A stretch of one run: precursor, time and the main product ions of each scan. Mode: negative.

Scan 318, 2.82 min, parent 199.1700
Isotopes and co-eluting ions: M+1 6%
m/z intensité
199.1703 1000

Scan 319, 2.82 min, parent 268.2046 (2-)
m/z intensité
59.0127 6
82.6385 5
96.9589 14
107.8883 5
132.9471 5
268.2049 1000
300.3268 9

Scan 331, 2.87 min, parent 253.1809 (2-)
m/z intensité
59.0125 17
183.1017 18
188.1301 12
244.1742 12
251.2019 6
253.1804 1000

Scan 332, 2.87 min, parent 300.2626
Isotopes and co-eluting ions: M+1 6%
m/z intensité
96.9593 9
300.2632 1000

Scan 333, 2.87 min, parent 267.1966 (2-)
m/z intensité
96.9591 58
202.1473 10
211.1350 6
258.1923 12
267.1976 1000

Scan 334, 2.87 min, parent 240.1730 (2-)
m/z intensité
59.0125 14
71.0127 5
79.9563 5
96.9592 23
129.0910 12
225.1866 15
231.1679 12
240.1733 1000

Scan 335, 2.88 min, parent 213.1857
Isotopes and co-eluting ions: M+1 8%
m/z intensité
155.1225 6
213.1860 1000

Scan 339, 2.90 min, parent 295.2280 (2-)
m/z intensité
96.9590 14
124.0760 13
134.0967 10
155.3890 5
171.1022 38
195.1390 45
223.1706 10
255.1509 53
259.1824 13
277.2179 103
287.1395 18
291.1718 25
295.2287 1000

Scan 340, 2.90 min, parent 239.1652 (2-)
m/z intensité
59.0125 18
71.0127 8
78.4976 6
78.6041 6
82.1038 6
82.1093 6
82.1331 6
85.9579 5
96.2299 5
96.9591 47
121.7901 6
155.0706 7
195.1390 26
211.1351 6
223.0289 20
223.1707 9
230.1599 19
239.1655 1000

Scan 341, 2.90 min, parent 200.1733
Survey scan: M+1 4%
m/z intensité
96.9590 5
133.0899 6
200.1737 1000

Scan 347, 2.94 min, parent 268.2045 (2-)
m/z intensité
96.9591 27
268.2050 1000

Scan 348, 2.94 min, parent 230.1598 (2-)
m/z intensité
59.0124 18
69.0331 48
81.7988 16
81.9446 16
81.9732 18
81.9889 15
86.3635 19
89.9894 18
94.3570 16
96.9587 61
104.4023 20
107.8834 16
123.0805 16
133.3070 16
155.4954 15
167.0699 51
230.1605 1000
401.3045 22

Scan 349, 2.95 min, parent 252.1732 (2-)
m/z intensité
59.0126 26
69.0331 12
78.2885 7
81.8670 7
81.9925 6
83.0490 8
86.3707 7
89.7807 7
94.2059 6
96.9587 29
115.0386 6
121.7954 7
133.2083 9
183.5701 6
202.1288 12
239.1645 7
243.1681 24
252.1735 1000

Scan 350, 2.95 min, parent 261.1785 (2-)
m/z intensité
59.0128 33
71.0126 6
77.9451 6
79.9563 5
81.8241 6
85.6740 6
86.3662 6
96.9588 26
107.8836 9
121.7913 6
173.0810 6
220.0946 6
225.1503 6
252.1739 33
261.1785 1000
265.1810 6
267.1970 8
283.1923 7

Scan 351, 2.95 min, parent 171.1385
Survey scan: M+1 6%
m/z intensité
132.9093 5
155.0230 6
171.1387 1000

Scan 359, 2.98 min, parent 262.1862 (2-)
m/z intensité
59.0128 16
96.9595 19
253.1807 13
262.1866 1000
265.1816 5
269.2126 12
285.2074 14
287.2229 10
465.3594 11

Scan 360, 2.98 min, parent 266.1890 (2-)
m/z intensité
54.1278 5
58.9354 7
59.0129 10
70.6952 5
75.4580 5
78.5569 6
81.4397 5
85.9875 6
90.1763 6
96.2256 7
96.9591 8
99.4302 6
121.7846 5
159.0638 5
171.1019 5
257.1849 22
266.1896 1000

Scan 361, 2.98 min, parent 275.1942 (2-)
m/z intensité
59.0126 16
79.9563 12
96.9591 37
171.1018 7
225.1496 10
239.1651 6
266.1895 32
275.1948 1000
293.2135 5
311.2234 6

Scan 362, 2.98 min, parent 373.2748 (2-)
m/z intensité
96.9588 7
373.2755 1000

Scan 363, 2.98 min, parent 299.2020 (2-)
m/z intensité
299.2040 123
299.2597 1000

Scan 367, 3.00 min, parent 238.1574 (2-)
m/z intensité
59.0126 35
69.0331 29
71.0488 10
77.9436 9
83.0490 11
86.3637 9
96.2261 8
96.9593 82
115.0392 11
121.2094 8
133.4422 11
138.5633 9
155.0712 10
163.5253 8
167.0705 13
229.1521 18
238.1573 1000
254.1554 9

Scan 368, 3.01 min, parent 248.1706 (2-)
m/z intensité
57.0332 6
59.0128 38
71.0124 16
77.9420 6
79.9560 23
83.0490 6
96.9592 34
115.0386 7
155.0709 6
164.0709 7
239.1660 38
241.1803 9
248.1703 1000
255.1615 7
257.1746 17
259.1919 7
285.2064 5
437.3268 6

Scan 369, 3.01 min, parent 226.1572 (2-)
m/z intensité
58.9352 12
59.0125 12
64.4139 10
75.0155 10
77.9436 10
78.3903 10
79.9562 37
86.3637 13
89.8349 10
96.9592 345
99.0804 17
121.7818 9
129.0912 32
133.2501 11
183.6325 12
217.1509 12
226.1571 1000
241.1810 13

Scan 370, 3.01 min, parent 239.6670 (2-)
m/z intensité
54.1272 8
58.9358 10
59.0128 9
62.8380 7
71.0126 11
75.3194 7
79.9563 12
82.6460 7
96.2262 10
96.9593 62
107.8785 11
129.0914 12
155.1138 12
219.8286 11
230.6614 12
239.6671 1000
267.6031 7
471.7332 8

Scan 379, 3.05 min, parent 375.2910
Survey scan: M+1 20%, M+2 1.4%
m/z intensité
375.2914 1000

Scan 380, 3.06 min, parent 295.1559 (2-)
m/z intensité
59.0128 31
120.0807 20
122.0604 25
124.0760 68
134.0968 54
171.1022 13
195.1390 13
215.1193 16
240.1275 13
241.1347 18
247.1816 19
255.1507 328
256.1560 14
259.1822 96
277.2177 30
287.1409 132
291.1723 204
295.1567 1000

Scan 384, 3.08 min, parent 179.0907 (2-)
m/z intensité
79.9564 1000

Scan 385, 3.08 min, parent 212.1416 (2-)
m/z intensité
59.0126 20
81.9273 6
81.9702 6
82.0163 6
82.0214 6
82.0447 6
99.0807 21
107.8828 7
115.0385 6
121.7887 9
129.0914 32
147.0914 18
155.0711 26
169.1232 19
212.1418 1000
251.2012 38
279.1991 7
300.3295 11

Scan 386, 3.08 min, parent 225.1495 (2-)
m/z intensité
59.0125 62
70.6934 17
75.6769 20
78.9279 19
79.9563 21
82.7678 21
86.3626 22
96.9592 426
107.8749 19
115.0387 21
133.0405 19
138.8975 17
155.0699 64
155.1783 21
183.3328 24
216.1436 17
225.1491 1000
239.1649 77

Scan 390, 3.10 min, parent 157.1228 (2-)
m/z intensité
81.8568 6
81.8622 6
157.1229 1000
210.7207 6
220.3762 5
300.3751 19

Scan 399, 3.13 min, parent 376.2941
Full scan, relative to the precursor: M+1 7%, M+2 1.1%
m/z intensité
376.2947 1000

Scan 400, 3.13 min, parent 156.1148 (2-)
m/z intensité
59.9840 21
71.0128 132
90.1715 16
99.0443 17
113.0596 44
127.0761 66
133.4357 17
141.0913 78
156.1150 1000
169.1230 143
170.1254 15
183.1385 108
197.1544 151
211.1705 185
225.1861 532
226.1902 52
239.2018 117
267.2331 19

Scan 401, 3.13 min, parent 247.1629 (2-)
m/z intensité
59.0128 32
71.0126 10
79.9560 10
96.9590 22
115.0394 16
129.0907 9
211.1329 14
238.1582 23
239.1647 11
247.1626 1000
257.1753 5

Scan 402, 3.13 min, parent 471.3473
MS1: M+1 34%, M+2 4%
m/z intensité
96.9592 12
453.3369 6
471.3502 1000

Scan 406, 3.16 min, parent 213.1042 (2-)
m/z intensité
79.9564 370
95.9513 690
96.9591 820
213.1044 1000
219.0699 120
233.0858 65
273.1170 331
285.1177 41
286.1249 101
287.1324 338
288.1398 94
299.1335 59
300.1416 78
301.1487 214
367.1957 440
368.1980 66
382.2188 315
383.2219 58

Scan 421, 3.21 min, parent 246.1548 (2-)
m/z intensité
54.1340 8
59.0129 45
69.0333 11
71.0126 11
78.6429 9
82.2548 9
82.2605 12
83.0490 10
96.9586 28
99.5403 8
111.0787 10
115.0391 13
121.8019 8
165.9787 107
224.1414 41
237.1498 74
239.1630 9
246.1544 1000

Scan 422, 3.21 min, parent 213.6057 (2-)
m/z intensité
75.1398 33
79.9564 307
95.9514 581
96.9592 700
130.0866 591
213.6061 1000
219.0693 43
220.0735 44
273.1159 111
274.1208 195
287.1318 177
288.1381 188
300.1362 83
301.1453 111
302.1521 152
368.1989 373
369.1894 32
383.2214 302

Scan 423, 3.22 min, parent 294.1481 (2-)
m/z intensité
120.0810 101
124.0757 79
209.6115 142
231.6061 1000
232.1080 63
241.1337 27
245.1656 56
253.1334 24
255.1498 146
256.1200 66
257.1660 35
271.1080 35
272.1521 81
287.1406 69
289.1559 59
294.1474 306
300.3795 35

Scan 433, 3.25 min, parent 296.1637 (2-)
m/z intensité
94.0651 47
95.0364 47
120.0810 266
124.0760 824
134.0967 143
166.0871 65
233.6218 231
239.1550 49
245.1656 101
247.1828 52
254.1792 66
255.1873 61
257.1666 197
259.1817 137
289.1563 94
291.1722 176
296.1640 1000
299.1778 55

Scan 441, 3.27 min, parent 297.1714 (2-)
m/z intensité
59.0128 20
94.0654 6
106.0651 5
120.0808 8
122.0968 6
124.0759 54
134.0967 103
165.1026 8
166.0868 5
219.1502 8
234.6295 21
245.1657 5
247.1820 15
259.1819 140
291.1721 112
297.1719 1000

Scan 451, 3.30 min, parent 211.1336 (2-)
m/z intensité
59.0124 27
69.0332 30
71.0123 28
77.9455 19
79.9559 22
82.8325 17
82.8489 17
85.0284 108
86.0311 54
86.0602 637
96.9581 58
130.0492 20
133.2830 17
133.2933 23
155.4684 19
167.0695 17
168.1096 20
211.1322 1000

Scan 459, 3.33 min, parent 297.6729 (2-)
m/z intensité
59.0128 20
120.0811 6
124.0759 42
125.0796 12
134.0967 74
135.1003 26
165.1027 6
235.1314 17
247.1823 8
248.1852 7
259.1819 69
260.1852 66
291.1720 61
292.1752 54
297.6735 1000

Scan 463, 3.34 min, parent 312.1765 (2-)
m/z intensité
59.0129 33
120.0809 45
124.0760 309
134.0968 59
213.1030 25
227.6217 24
245.1660 32
247.1814 22
255.1873 21
257.1665 167
259.1816 90
289.1567 74
291.1720 136
296.1642 1000
296.6659 130
424.2614 81
468.2520 42

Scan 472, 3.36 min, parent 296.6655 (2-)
m/z intensité
59.0128 157
94.0652 46
120.0810 116
122.0966 54
124.0759 653
125.0794 57
134.0967 737
165.1027 84
166.0867 58
219.1507 73
234.6296 126
245.1658 51
247.1820 121
257.1663 60
258.1703 40
259.1818 1000
291.1721 791
296.6657 350

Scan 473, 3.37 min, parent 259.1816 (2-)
m/z intensité
72.0444 7
86.0601 12
124.0759 8
134.0967 344
259.1825 1000

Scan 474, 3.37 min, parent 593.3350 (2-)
m/z intensité
59.0128 33
94.0652 23
120.0810 57
124.0759 106
134.0966 102
219.1499 23
245.1662 190
247.1818 142
255.1868 63
257.1663 71
259.1819 263
289.1564 25
291.1720 490
380.2715 63
424.2611 28
505.3555 23
549.3461 153
593.3356 1000

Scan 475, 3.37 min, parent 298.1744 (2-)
m/z intensité
59.0128 18
124.0759 32
125.0795 15
134.0967 57
135.1003 33
235.1309 6
235.6324 13
247.1812 6
248.1856 6
259.1819 45
260.1853 59
261.1881 29
291.1722 33
292.1753 51
293.1778 30
298.1750 1000

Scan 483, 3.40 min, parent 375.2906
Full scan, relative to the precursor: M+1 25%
m/z intensité
96.9592 8
375.2912 1000

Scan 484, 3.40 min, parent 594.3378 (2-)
m/z intensité
59.0128 38
120.0810 46
124.0760 78
134.0968 82
135.1001 29
245.1662 96
246.1696 78
247.1818 71
248.1852 52
257.1667 38
258.1692 34
259.1820 137
260.1855 117
291.1721 245
292.1752 225
381.2750 39
550.3488 142
594.3390 1000

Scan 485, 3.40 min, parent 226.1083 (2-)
m/z intensité
58.0288 90
59.0127 29
182.1180 189
184.0976 1000
226.1090 48

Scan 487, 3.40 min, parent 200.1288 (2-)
m/z intensité
93.0336 144
94.0369 128
116.0709 148
130.0866 968
156.1023 64
156.1389 87
200.1288 1000

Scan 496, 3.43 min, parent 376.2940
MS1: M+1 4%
m/z intensité
376.2948 1000

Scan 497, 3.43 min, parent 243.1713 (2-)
m/z intensité
96.9593 13
129.1020 10
130.0865 144
199.1814 153
243.1720 1000

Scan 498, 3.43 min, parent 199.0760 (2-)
m/z intensité
79.9563 26
93.0337 789
95.0491 17
96.9591 21
123.0445 16
199.0758 1000

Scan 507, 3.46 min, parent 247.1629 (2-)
m/z intensité
59.0129 21
96.9588 19
124.0755 6
238.1580 26
247.1632 1000

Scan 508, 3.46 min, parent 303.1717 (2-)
m/z intensité
59.0125 28
122.0595 29
124.0761 64
134.0968 661
178.0870 128
259.1484 34
259.1820 1000
303.1696 217

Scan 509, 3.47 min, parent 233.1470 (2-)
m/z intensité
59.0126 84
71.0128 26
79.9562 105
80.9637 84
96.9589 128
108.0810 382
115.0391 73
115.0749 27
120.0808 241
124.0755 123
155.0706 31
211.1330 31
224.1418 110
233.1460 1000
255.1597 89
293.2117 29
342.1606 162
364.2380 33

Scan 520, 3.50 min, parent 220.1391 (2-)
m/z intensité
59.0128 18
71.0126 13
72.0444 16
84.0446 20
91.0540 13
96.9591 5
129.0912 11
145.0495 10
147.0444 39
155.0704 11
164.0712 105
184.1093 5
185.1176 9
211.1343 26
220.1391 1000
251.2017 16
267.1968 9

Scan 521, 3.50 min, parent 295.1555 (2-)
m/z intensité
59.0128 113
120.0812 205
122.0596 81
123.0681 139
124.0760 552
134.0961 75
232.6140 152
245.1647 77
253.1708 166
255.1501 195
257.1666 140
259.1820 129
273.1607 56
287.1407 121
289.1567 101
291.1719 190
295.1554 1000
299.1391 70

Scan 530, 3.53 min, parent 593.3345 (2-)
m/z intensité
59.0128 34
96.0805 14
120.0811 55
122.0969 18
124.0760 96
134.0968 99
219.1508 20
245.1662 153
247.1818 125
255.1866 51
257.1665 82
259.1819 241
289.1563 34
291.1722 428
380.2715 54
424.2631 34
549.3461 135
593.3360 1000

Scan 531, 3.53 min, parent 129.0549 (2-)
m/z intensité
74.9185 54
75.0059 64
75.0102 52
77.9442 46
78.3783 77
81.9281 69
81.9786 88
81.9834 62
85.8380 69
89.9712 57
94.3672 62
104.1318 51
104.3397 54
107.8811 62
111.4146 52
115.8885 49
129.0549 1000
133.4396 46

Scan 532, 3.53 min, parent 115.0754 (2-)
m/z intensité
68.9947 152
115.0756 1000

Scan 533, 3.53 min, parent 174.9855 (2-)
m/z intensité
68.9947 637
112.9847 1000

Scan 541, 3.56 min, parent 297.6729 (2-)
m/z intensité
59.0128 24
120.0810 7
124.0759 44
125.0795 11
134.0967 72
135.1002 23
165.1027 5
166.0864 5
234.6292 6
235.1313 18
247.1827 9
248.1844 6
259.1820 73
260.1854 67
291.1720 60
292.1753 53
297.6735 1000

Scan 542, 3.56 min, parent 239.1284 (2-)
m/z intensité
57.0335 15
133.0649 6
151.0869 10
195.1140 8
208.1285 6
230.1232 42
239.1289 1000
248.1335 9
359.2242 10

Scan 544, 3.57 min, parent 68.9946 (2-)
m/z intensité
68.9947 1000

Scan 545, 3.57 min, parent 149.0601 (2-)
m/z intensité
64.4174 6
82.4527 5
82.6467 6
82.7550 6
82.7600 7
86.6926 6
96.2262 7
107.8838 8
117.4614 6
133.0357 8
138.5694 7
149.0602 1000
155.1827 11

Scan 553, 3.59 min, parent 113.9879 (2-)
m/z intensité
68.9947 1000
69.9981 929
113.9881 101

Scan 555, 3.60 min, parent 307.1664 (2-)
m/z intensité
59.0128 98
71.0128 17
110.0601 46
122.0603 149
138.0917 195
164.0710 21
176.1087 15
182.0820 605
190.1238 12
235.1459 17
245.1657 16
246.1503 46
263.0823 15
263.1770 288
307.1664 1000

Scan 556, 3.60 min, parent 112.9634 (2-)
m/z intensité
68.9947 1000

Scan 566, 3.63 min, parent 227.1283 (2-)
m/z intensité
57.0333 7
59.0128 273
68.9947 87
78.5386 6
82.3335 6
94.6395 7
97.9994 23
112.9848 144
113.0339 6
167.1066 17
183.1010 37
183.1386 229
183.9853 7
184.4882 9
209.1174 37
210.7065 9
220.7008 6
227.1281 1000

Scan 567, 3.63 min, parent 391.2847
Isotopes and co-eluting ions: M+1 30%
m/z intensité
69.0334 10
391.2871 1000

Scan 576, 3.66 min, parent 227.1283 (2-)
m/z intensité
57.0333 15
59.0128 275
68.9946 68
76.0036 11
77.9457 9
81.0330 9
82.9798 9
91.0685 9
97.9996 11
112.9848 121
165.1271 10
167.1072 13
183.1014 38
183.1386 190
183.8242 10
209.1173 28
220.5026 8
227.1283 1000

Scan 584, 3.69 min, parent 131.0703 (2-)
m/z intensité
69.0335 48
85.0649 844
131.0706 1000

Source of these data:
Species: Homo sapiens
MS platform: Thermo Q Exactive HF hybrid Orbitrap
Study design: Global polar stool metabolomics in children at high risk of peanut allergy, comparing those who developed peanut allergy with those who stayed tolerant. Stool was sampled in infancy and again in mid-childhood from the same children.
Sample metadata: material: feces; clinical group: peanut allergic; chromatography: HILIC; SeQuant ZIC-pHILIC (150 x 2.1 mm,5um); allergic infant: Allergic 8 yrs
Study: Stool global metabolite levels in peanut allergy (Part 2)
